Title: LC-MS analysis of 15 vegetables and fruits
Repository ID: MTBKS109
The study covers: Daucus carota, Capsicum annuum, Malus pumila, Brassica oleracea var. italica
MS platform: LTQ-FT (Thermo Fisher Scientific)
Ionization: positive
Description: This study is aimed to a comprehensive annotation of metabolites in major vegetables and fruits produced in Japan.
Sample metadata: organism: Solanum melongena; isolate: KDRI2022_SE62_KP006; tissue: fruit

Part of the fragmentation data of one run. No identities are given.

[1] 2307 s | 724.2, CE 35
514.8 : 19 | 641.9 : 13 | 642.7 : 11 | 702.3 : 12 | 705.4 : 22 | 706.1 : 29 | 706.9 : 100 | 707.9 : 12 | 711.3 : 9 | 715.6 : 10

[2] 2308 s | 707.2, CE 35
323.0 : 90 | 324.1 : 100 | 325.0 : 90 | 499.2 : 14 | 515.8 : 24 | 516.9 : 26 | 627.8 : 14 | 670.6 : 24 | 690.2 : 17 | 691.0 : 16

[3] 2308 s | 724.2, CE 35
340.5 : 24 | 431.1 : 22 | 515.9 : 23 | 600.2 : 29 | 629.4 : 27 | 643.7 : 63 | 644.4 : 31 | 649.9 : 29 | 706.8 : 100 | 707.8 : 45

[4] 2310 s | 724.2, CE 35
415.1 : 11 | 529.8 : 8 | 592.1 : 7 | 628.1 : 8 | 657.2 : 15 | 701.6 : 10 | 705.3 : 31 | 706.5 : 100 | 707.3 : 13 | 714.7 : 8

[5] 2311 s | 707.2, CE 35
323.1 : 100 | 324.1 : 99 | 325.1 : 96 | 498.3 : 24 | 515.2 : 16 | 516.2 : 20 | 516.8 : 24 | 627.7 : 16 | 690.5 : 20 | 691.3 : 33

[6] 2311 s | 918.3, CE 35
302.0 : 53 | 464.1 : 23 | 756.1 : 100

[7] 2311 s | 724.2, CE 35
532.3 : 33 | 543.5 : 23 | 597.3 : 29 | 668.3 : 40 | 700.2 : 38 | 706.3 : 100 | 707.7 : 24 | 709.3 : 34 | 712.6 : 65 | 715.9 : 32

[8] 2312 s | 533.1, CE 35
434.9 : 39 | 445.5 : 49 | 470.3 : 39 | 487.9 : 36 | 495.2 : 56 | 514.4 : 39 | 515.4 : 100 | 516.2 : 41 | 518.1 : 29 | 524.3 : 31

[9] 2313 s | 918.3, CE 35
302.1 : 53 | 446.2 : 1 | 464.1 : 26 | 756.1 : 100

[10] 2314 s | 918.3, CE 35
302.1 : 60 | 303.1 : 15 | 464.1 : 28 | 465.1 : 7 | 756.2 : 100 | 757.1 : 48

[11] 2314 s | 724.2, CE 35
504.9 : 40 | 628.9 : 29 | 634.7 : 100 | 681.5 : 45 | 698.3 : 39 | 700.6 : 30 | 706.2 : 57 | 707.2 : 86 | 707.9 : 39 | 716.6 : 39

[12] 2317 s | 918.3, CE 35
302.1 : 52 | 464.1 : 22 | 756.1 : 100
